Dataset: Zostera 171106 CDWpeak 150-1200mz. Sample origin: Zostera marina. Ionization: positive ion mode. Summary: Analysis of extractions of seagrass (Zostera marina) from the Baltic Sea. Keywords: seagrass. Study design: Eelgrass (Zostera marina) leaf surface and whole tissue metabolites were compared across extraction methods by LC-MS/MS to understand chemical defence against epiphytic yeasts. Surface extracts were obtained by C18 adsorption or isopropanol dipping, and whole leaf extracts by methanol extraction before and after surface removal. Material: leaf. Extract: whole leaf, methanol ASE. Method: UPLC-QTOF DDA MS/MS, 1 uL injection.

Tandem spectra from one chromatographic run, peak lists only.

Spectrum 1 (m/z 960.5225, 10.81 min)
intense: [311.2940	347.1060	519.2941	681.3444]
moderate: [405.1175	519.3289	520.3242	681.3893	682.3300	682.3679	683.3501	684.3681	797.5475	843.2045]

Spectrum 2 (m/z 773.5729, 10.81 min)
intense: [164.0708	195.0961	293.2157	423.3566	463.3343	467.3756	489.3633	495.4024	517.3920	518.3841	613.1431	643.5622	705.5210	773.5767]

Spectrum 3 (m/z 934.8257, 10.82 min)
intense: [283.2632	311.2961]
moderate: [284.2739	312.3017]
faint: [173.0902	312.2923	339.3234	481.7025	799.5966]

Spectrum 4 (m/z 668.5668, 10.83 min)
intense: [283.2651	311.2943]
moderate: [284.2649	312.2884	312.3059	313.2992]
faint: [297.2728	313.3119	367.7336	398.8835	461.0428	532.5880]

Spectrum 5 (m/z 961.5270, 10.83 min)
intense: [309.2808	520.2864	659.3563	681.3488	682.3553	682.3847	683.3405	683.3693]
moderate: [310.2870	311.2863	518.1041	519.2948	659.3778	683.4005]

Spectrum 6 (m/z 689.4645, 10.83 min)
intense: [169.0540	204.1461	323.2389	339.2027	406.2481	435.2943	465.3131	467.2053	489.3457	560.4968	571.4482	633.4023	641.4332	641.9643]

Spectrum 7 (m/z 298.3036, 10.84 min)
intense: [181.1196	199.0720	219.0225	240.2192	253.0921	260.1013	261.1438	269.0808	271.1680	280.9385]

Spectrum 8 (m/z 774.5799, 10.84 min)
intense: [183.1468	195.0902	195.1005	489.3424	489.3721	517.3939	518.3816	547.3940	559.3998	602.5230]
moderate: [496.4108	580.5566	691.5278	700.6424]

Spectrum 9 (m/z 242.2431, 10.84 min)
intense: [160.9500	169.0859	200.2428	201.9755	203.0658	205.9594	237.7286]

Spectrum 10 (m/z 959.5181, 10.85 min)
intense: [681.3492]
moderate: [311.2884	311.3080	377.3178	519.2839	519.3069	648.1467	682.3551	683.3647	797.5455]
faint: [380.2198	388.3225	456.8146	798.5217]

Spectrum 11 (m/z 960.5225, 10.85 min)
intense: [681.3503	682.3641	683.3629]
moderate: [309.2739	311.2908	311.3002	312.3116	519.2989	519.3172	682.3292	685.6899	797.5536	798.5137	798.5615]

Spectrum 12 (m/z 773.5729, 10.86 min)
intense: [191.0906	447.3662	489.3712	489.4141	490.3796	504.3650	517.3868	546.5007	559.4383	601.5222	631.4620	653.7256	705.6242	742.5588]

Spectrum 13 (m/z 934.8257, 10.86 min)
intense: [283.2624	311.2950	312.2991]
moderate: [283.2733	284.2580]
faint: [239.1304	297.2861	313.2997	314.3309	638.2583	640.2499	657.3395]

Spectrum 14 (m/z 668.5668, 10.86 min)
intense: [283.2646	311.2959]
moderate: [284.2657	312.2965	668.5690]
faint: [187.1070	201.1180	223.0904	284.2545	285.2703	343.1522	365.1976	630.7820	650.3923]

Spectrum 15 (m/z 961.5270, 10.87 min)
intense: [311.2867	311.2990	312.2958	654.5221	682.3325	682.3566]
moderate: [348.1143	427.9416	520.3190	681.3311	681.3632	682.3916	683.3897	959.5810]

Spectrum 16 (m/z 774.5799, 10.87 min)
intense: [172.1196	195.1031	265.1562	419.3197	426.3436	489.3437	489.3637	490.3647	517.3884	580.5392	601.5020	601.5292	603.5210	669.4133]

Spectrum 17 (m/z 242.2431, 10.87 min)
intense: [158.9564	185.0793	199.7622	202.2068]

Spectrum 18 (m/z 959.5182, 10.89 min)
intense: [681.3455	681.3859	682.3416]
moderate: [311.2846	311.2978	320.1191	347.0959	405.1313	508.0544	519.2981	682.3132	682.3774	683.3439	916.9835]

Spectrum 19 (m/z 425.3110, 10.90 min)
intense: [239.1547	309.2679	309.2832	310.2814	311.2806	390.8339]
moderate: [165.0940	179.1352	235.1476	369.2446	383.2283	385.1731	385.2017	399.9612]

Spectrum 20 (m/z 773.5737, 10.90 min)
intense: [164.0561	268.2662	371.4299	434.3665	453.3120	467.3759	489.3432	517.3925	518.3940	561.3896	579.4971	579.5352	593.5591	615.5511]

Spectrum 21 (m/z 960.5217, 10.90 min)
intense: [681.3650	682.3384	682.3591	797.5272]
moderate: [309.2989	311.3000	405.1337	519.3015	520.2903	561.3871	640.5001	681.3346	683.3699	910.9762]

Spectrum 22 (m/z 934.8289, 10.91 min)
intense: [283.2674	311.2946]
moderate: [283.2541	284.2703	312.2924	681.3549]
faint: [312.3039	313.2965	346.1018	434.3459	682.3605	774.5597]

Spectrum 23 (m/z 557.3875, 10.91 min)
intense: [153.0522	176.9940	265.1125	323.1806	329.2049	335.0339	344.2043	358.1501	514.3881	515.4556	516.4522	517.4729	522.4024	557.3830]

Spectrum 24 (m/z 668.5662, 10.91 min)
intense: [283.2659	311.2968	312.2987]
moderate: [284.2704	285.2802	312.3133]
faint: [211.0960	255.2264	272.2514	281.1420	310.2775	332.2350	384.3362	454.2523]

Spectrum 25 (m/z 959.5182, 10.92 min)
intense: [681.3480	682.3567]
moderate: [204.0928	309.2770	311.2947	347.0941	407.1480	520.3190	682.3210	683.3305	683.3618	797.5266	798.5387]
faint: [681.4036]

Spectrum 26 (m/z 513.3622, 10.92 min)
intense: [165.0876	226.9578	259.0424	279.2030	312.1021	317.1523	341.1501	393.1470	396.3965	430.2921	453.3496	473.3228	479.3759	483.1724]

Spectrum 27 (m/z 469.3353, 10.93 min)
intense: [151.1481	197.0187	215.1244	226.9543	232.8946	255.1564	297.2063	301.0415	369.2990	395.3366	429.3077	429.3448	436.3112	469.3361]

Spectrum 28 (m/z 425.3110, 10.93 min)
intense: [309.2677	309.2810	310.2866	311.3063	385.1811]
moderate: [170.8726	230.1036	289.0900	308.2884	352.1805	365.1624	384.2178	395.3161	400.4569]

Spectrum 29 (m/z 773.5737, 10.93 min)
intense: [195.1022	209.1070	399.2663	489.3569	489.3712	495.3017	517.3945	520.3260	531.3997	601.5190	602.5178	615.5692	616.5402]
moderate: [196.1033]

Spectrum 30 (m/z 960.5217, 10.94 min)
intense: [311.3006	681.3502	682.3566	683.3608]
moderate: [337.3200	365.1180	519.2902	520.4366	545.0522	683.3851	797.5336	797.5568	798.5211	837.2966]
